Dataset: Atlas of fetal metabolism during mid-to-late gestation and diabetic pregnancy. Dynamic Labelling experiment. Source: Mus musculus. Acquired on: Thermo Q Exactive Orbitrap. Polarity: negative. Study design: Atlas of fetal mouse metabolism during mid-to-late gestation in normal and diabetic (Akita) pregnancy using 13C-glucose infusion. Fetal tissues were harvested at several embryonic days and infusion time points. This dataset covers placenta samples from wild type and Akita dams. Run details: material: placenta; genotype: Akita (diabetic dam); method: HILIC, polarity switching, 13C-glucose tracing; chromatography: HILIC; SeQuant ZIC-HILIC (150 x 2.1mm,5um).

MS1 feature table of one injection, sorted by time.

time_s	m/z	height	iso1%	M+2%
1364	406.879	2.3e4	-	-
1364	594.790	1.8e4	-	-
1364	185.117	1.6e4	-	-
1364	358.879	1.5e4	-	-
1364	125.059	1.2e4	-	-
1367	140.045	6.2e4	-	-
1367	160.050	5.8e4	-	-
1367	179.056	4.6e4	-	-
1367	93.008	3.7e4	-	-
1367	478.855	3.4e4	-	-
1367	438.863	2.9e4	-	-
1367	412.884	2.5e4	-	-
1367	190.061	2.4e4	-	-
1367	194.056	2.0e4	-	-
1367	417.860	2.0e4	-	-
1367	391.865	1.9e4	-	-
1367	195.050	1.2e4	-	-
1370	125.034	1.8e5	-	-
1370	121.039	1.5e5	-	-
1370	108.019	1.3e5	-	-
1370	92.024	1.2e5	-	-
1370	119.023	1.1e5	-	-
1370	152.045	9.6e4	-	-
1370	96.008	9.0e4	-	-
1370	150.029	9.0e4	-	-
1370	138.029	7.8e4	-	-
1370	166.060	6.9e4	-	-
1370	453.848	6.0e4	-	-
1370	141.029	4.9e4	-	-
1370	85.003	4.7e4	-	-
1370	149.034	4.3e4	-	-
1370	115.050	4.1e4	-	-
1370	155.045	4.0e4	-	-
1370	176.045	4.0e4	-	-
1370	193.072	3.8e4	-	-
1370	135.030	3.5e4	-	-
1370	162.029	3.2e4	-	-
1370	76.986	3.1e4	-	-
1370	168.040	3.1e4	-	-
1370	124.039	3.0e4	-	-
1370	174.066	2.5e4	-	-
1370	139.013	2.2e4	-	-
1370	188.056	2.2e4	-	-
1370	141.065	2.2e4	-	-
1370	132.019	2.1e4	-	-
1370	147.055	1.8e4	-	-
1370	104.024	1.7e4	-	-
1370	221.067	1.5e4	-	-
1370	138.054	1.4e4	-	-
1374	579.807	2.0e5	-	-
1374	559.811	2.0e5	-	-
1374	685.771	1.9e5	-	-
1374	107.024	1.9e5	-	-
1374	86.023	1.7e5	-	-
1374	105.044	1.7e5	-	-
1374	111.018	1.6e5	-	-
1374	95.023	1.5e5	-	-
1374	113.034	1.5e5	-	-
1374	82.028	1.4e5	-	-
1374	110.034	1.4e5	-	-
1374	137.034	1.4e5	-	-
1374	97.039	1.3e5	-	-
1374	738.754	1.2e5	-	-
1374	771.739	1.2e5	-	-
1374	99.018	1.2e5	-	-
1374	80.964	1.2e5	-	-
1374	130.039	1.2e5	-	-
1374	163.061	1.1e5	-	-
1374	150.066	1.1e5	-	-
1374	124.050	1.1e5	-	-
1374	844.718	1.0e5	-	-
1374	123.018	1.0e5	-	-
1374	791.735	1.0e5	-	-
1374	123.055	9.9e4	-	-
1374	134.984	9.9e4	-	-
1374	175.061	9.4e4	-	-
1374	118.039	9.0e4	-	-
1374	81.044	9.0e4	-	-
1374	164.045	9.0e4	-	-
1374	121.050	8.9e4	-	-
1374	114.018	8.7e4	-	-
1374	145.050	8.7e4	-	-
1374	139.050	8.2e4	-	-
1374	75.007	8.2e4	-	-
1374	127.050	8.1e4	-	-
1374	72.008	7.9e4	-	-
1374	149.045	7.7e4	-	-
1374	162.066	7.4e4	-	-
1374	131.035	7.3e4	-	-
1374	110.023	6.9e4	-	-
1374	146.034	6.8e4	-	-
1374	133.050	6.7e4	-	-
1374	133.039	6.7e4	-	-
1374	112.039	6.6e4	-	-
1374	116.024	6.1e4	-	-
1374	187.061	6.0e4	-	-
1374	173.045	5.9e4	-	-
1374	120.019	5.8e4	-	-
1374	111.055	5.6e4	-	-
1374	151.050	5.6e4	-	-
1374	100.002	5.5e4	-	-
1374	161.045	5.3e4	-	-
1374	135.018	5.3e4	-	-
1374	178.061	5.3e4	-	-
1374	138.066	5.2e4	-	-
1374	526.826	5.2e4	-	-
1374	191.056	5.1e4	-	-
1374	100.039	4.9e4	-	-
1374	135.055	4.7e4	-	-
1374	94.028	4.4e4	-	-
1374	144.055	3.9e4	-	-
1374	205.072	3.9e4	-	-
1374	154.061	3.8e4	-	-
1374	177.077	3.7e4	-	-
1374	177.040	3.7e4	-	-
1374	84.008	3.7e4	-	-
1374	202.072	3.5e4	-	-
1374	126.018	3.5e4	-	-
1374	126.029	3.4e4	-	-
1374	137.045	3.2e4	-	-
1374	180.040	3.2e4	-	-
1374	153.029	3.2e4	-	-
1374	507.833	3.2e4	-	-
1374	203.056	3.1e4	-	-
1374	129.029	3.0e4	-	-
1374	214.072	2.9e4	-	-
1374	190.072	2.8e4	-	-
1374	97.003	2.6e4	-	-
1374	96.055	2.6e4	-	-
1374	143.045	2.6e4	-	-
1374	87.055	2.5e4	-	-
1374	112.002	2.3e4	-	-
1374	217.072	2.3e4	-	-
1374	85.039	2.2e4	-	-
1374	94.003	2.1e4	-	-
1374	79.029	2.1e4	-	-
1374	167.045	1.9e4	-	-
1374	200.056	1.9e4	-	-
1374	230.067	1.8e4	-	-
1374	172.050	1.6e4	-	-
1374	127.038	1.6e4	-	-
1374	170.055	1.6e4	-	-
1374	154.049	1.4e4	-	-
1377	107.035	1.7e5	-	-
1377	120.055	1.4e5	-	-
1377	202.951	1.0e5	-	-
1377	163.962	9.3e4	-	-
1377	164.963	9.1e4	-	-
1377	291.199	7.8e4	-	-
1377	100.000	7.0e4	-	-
1377	162.966	6.9e4	-	-
1377	162.964	6.0e4	-	-
1377	82.973	6.0e4	-	-
1377	159.066	5.9e4	-	-
1377	162.951	5.8e4	-	-
1377	277.183	5.4e4	-	-
1377	82.040	5.2e4	-	-
1377	147.066	4.9e4	-	-
1377	122.962	4.4e4	-	-
1377	228.942	4.3e4	-	-
1377	108.055	3.8e4	-	-
1377	351.888	3.8e4	-	-
1377	99.044	3.6e4	-	-
1377	122.970	3.5e4	-	-
1377	158.034	3.3e4	-	-
1377	146.071	3.2e4	-	-
1377	204.969	2.9e4	-	-
1377	188.946	2.9e4	-	-
1377	102.988	2.8e4	-	-
1377	90.008	2.7e4	-	-
1377	280.941	2.7e4	-	-
1377	180.076	2.0e4	-	-
1377	109.028	1.8e4	-	-
1380	77.968	2.0e5	-	-
1380	156.953	1.9e5	-	-
1380	221.153	1.9e5	-	-
1380	269.247	1.8e5	-	-
1380	292.191	1.6e5	-	-
1380	176.940	1.5e5	-	-
1380	290.028	1.4e5	-	-
1380	78.965	1.4e5	-	-
1380	473.280	1.4e5	-	-
1380	235.132	1.2e5	-	-
1380	232.923	1.2e5	-	-
1380	234.943	1.1e5	-	-
1380	327.179	1.1e5	-	-
1380	173.956	1.0e5	-	-
1380	98.950	9.9e4	-	-
1380	232.936	8.9e4	-	-
1380	381.201	8.4e4	-	-
1380	272.017	8.0e4	-	-
1380	156.907	7.1e4	-	-
1380	79.955	6.9e4	-	-
1380	174.953	6.7e4	-	-
1380	313.163	6.6e4	-	-
1380	260.128	6.4e4	-	-
1380	434.853	6.3e4	-	-
1380	216.933	5.9e4	-	-
1380	299.258	5.8e4	-	-
1380	368.882	5.7e4	-	-
